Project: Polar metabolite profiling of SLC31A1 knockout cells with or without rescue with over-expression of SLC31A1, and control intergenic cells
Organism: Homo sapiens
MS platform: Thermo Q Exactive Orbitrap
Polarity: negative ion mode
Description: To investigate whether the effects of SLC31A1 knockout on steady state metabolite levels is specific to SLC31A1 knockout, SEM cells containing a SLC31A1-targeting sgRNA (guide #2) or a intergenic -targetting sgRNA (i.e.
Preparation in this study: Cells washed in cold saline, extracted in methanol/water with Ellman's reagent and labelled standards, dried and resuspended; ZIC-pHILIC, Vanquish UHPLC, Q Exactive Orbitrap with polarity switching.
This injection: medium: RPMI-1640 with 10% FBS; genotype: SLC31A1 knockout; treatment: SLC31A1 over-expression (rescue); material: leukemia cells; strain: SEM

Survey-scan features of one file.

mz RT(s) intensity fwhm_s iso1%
111.009 737 6.4e6 11 6
191.020 739 7.8e7 15 7
106.996 740 1.0e7 21 -
481.978 745 7.1e6 10 12
123.999 747 6.7e6 18 -
94.981 749 3.1e7 13 -
155.993 752 3.6e6 34 -
153.997 758 1.0e8 31 -
272.883 758 1.1e7 29 -
194.906 760 1.7e7 31 -
123.999 762 1.1e7 15 -
94.981 763 3.2e7 21 -
106.996 766 2.2e7 23 -
123.999 768 1.5e7 7 -
197.987 770 2.1e8 28 7
153.997 770 1.5e8 18 6
297.912 770 8.9e6 36 15
116.983 786 3.8e7 18 -
521.984 786 5.8e6 13 10
94.981 788 2.9e7 13 -
94.981 799 2.8e7 7 -
153.997 801 9.6e6 60 -
116.929 812 4.0e6 36 -
347.026 815 5.8e6 15 14
320.062 823 8.1e7 11 12
302.052 823 4.0e7 11 12
240.051 823 6.5e6 11 12
419.988 823 6.1e6 11 21
94.981 825 3.2e7 26 -
140.983 833 3.8e6 13 5
94.981 844 3.1e7 11 -
116.929 844 4.9e6 117 -
172.958 844 4.2e6 227 -
173.104 848 1.2e7 19 7
94.981 857 3.0e7 11 0
94.981 867 3.1e7 11 -
153.997 877 7.2e6 77 -
194.906 888 3.7e7 219 -
94.981 888 3.3e7 11 -
195.906 888 6.0e6 217 -
272.883 890 1.9e7 173 -
94.981 898 3.2e7 7 -
94.981 906 3.2e7 11 -
273.883 911 3.9e6 173 -
94.981 919 3.1e7 10 -
94.981 936 3.1e7 13 -
410.960 939 1.7e7 18 16
94.981 950 3.1e7 13 0
94.981 957 3.1e7 11 -
94.981 968 3.1e7 7 -
94.981 977 3.0e7 13 -
153.997 986 6.1e6 41 -
94.981 998 3.0e7 11 -
94.981 1006 3.1e7 8 -
153.997 1016 6.1e6 20 -
94.981 1018 3.1e7 10 -
116.929 1018 3.9e6 85 -
94.981 1031 2.8e7 10 -
153.997 1036 6.1e6 23 -
94.981 1039 2.7e7 10 -
116.929 1039 3.6e6 28 -
94.981 1049 2.5e7 23 -
140.978 1058 1.1e7 6 -
162.960 1060 1.1e8 6 -
166.957 1060 1.2e7 6 -
140.978 1066 1.7e7 8 -
96.988 1068 5.2e6 16 -
202.953 1070 7.2e6 29 -
268.924 1071 7.6e7 26 -
294.904 1071 6.5e7 26 -
367.882 1071 3.5e7 21 7
347.886 1071 3.1e7 22 5
506.832 1071 2.7e7 23 6
930.690 1071 9.5e6 21 -
685.776 1071 8.7e6 19 11
771.744 1071 5.8e6 17 -
791.740 1071 5.4e6 17 17
229.935 1071 4.5e6 25 -
559.815 1072 6.4e6 19 -
162.960 1073 1.7e8 27 1
334.896 1073 1.3e8 25 -
122.968 1073 5.5e7 33 -
100.986 1073 3.4e7 30 2
166.957 1073 1.6e7 24 -
94.981 1073 1.3e7 8 -
844.722 1073 4.1e6 17 18
145.983 1073 4.0e6 32 -
758.754 1073 3.8e6 21 -
228.932 1074 1.7e8 29 -
400.868 1074 1.3e8 24 5
440.861 1074 6.4e7 24 5
188.939 1074 4.4e7 32 3
612.797 1074 3.3e7 21 7
546.825 1074 2.8e7 22 6
824.726 1074 2.0e7 21 13
312.914 1074 1.4e7 26 -
206.950 1074 1.3e7 32 -
718.762 1074 1.2e7 21 12
80.012 1074 1.0e7 27 -
632.793 1074 8.6e6 19 9
738.758 1074 7.6e6 17 -
864.718 1074 3.6e6 21 14
480.853 1076 1.1e7 23 5
665.780 1076 8.9e6 17 -
652.790 1076 4.9e6 22 -
335.900 1076 5.1e6 25 -
140.978 1081 1.8e7 17 -
184.968 1081 1.2e7 33 -
94.981 1082 1.4e7 22 -
416.842 1089 1.4e7 9 5
456.835 1089 8.2e6 8 5
522.807 1089 4.2e6 8 8
350.870 1090 1.6e7 10 4
310.878 1091 1.8e7 10 3
244.906 1092 2.8e7 11 2
472.809 1092 4.0e6 8 5
284.898 1092 3.7e6 10 2
204.913 1093 2.4e7 14 2
366.844 1093 9.1e6 8 3
432.816 1093 7.0e6 9 6
178.934 1095 1.8e7 14 -
326.852 1095 1.3e7 11 4
448.790 1095 4.5e6 10 5
260.880 1096 1.8e7 11 2
138.941 1097 1.2e7 18 1
182.931 1097 7.5e6 16 -
153.997 1097 5.7e6 58 -
382.818 1097 5.7e6 11 3
342.826 1098 8.4e6 11 4
220.887 1100 2.7e7 15 2
116.960 1102 2.0e7 23 1
139.976 1102 1.3e7 23 -
95.986 1102 1.1e7 24 2
276.854 1102 1.1e7 15 2
160.949 1102 6.5e6 23 -
358.800 1102 4.6e6 13 4
236.861 1103 1.5e7 16 2
198.905 1103 6.0e6 18 3
94.981 1116 1.5e7 15 -
94.981 1128 1.9e7 13 -
153.997 1128 5.4e6 16 -
94.981 1133 1.9e7 10 -
153.997 1141 5.2e6 28 -
94.981 1156 2.1e7 20 -
94.981 1164 2.1e7 10 -
94.981 1172 2.1e7 12 -
94.981 1180 2.0e7 5 -
94.981 1185 2.0e7 5 -
153.997 1185 5.1e6 30 -
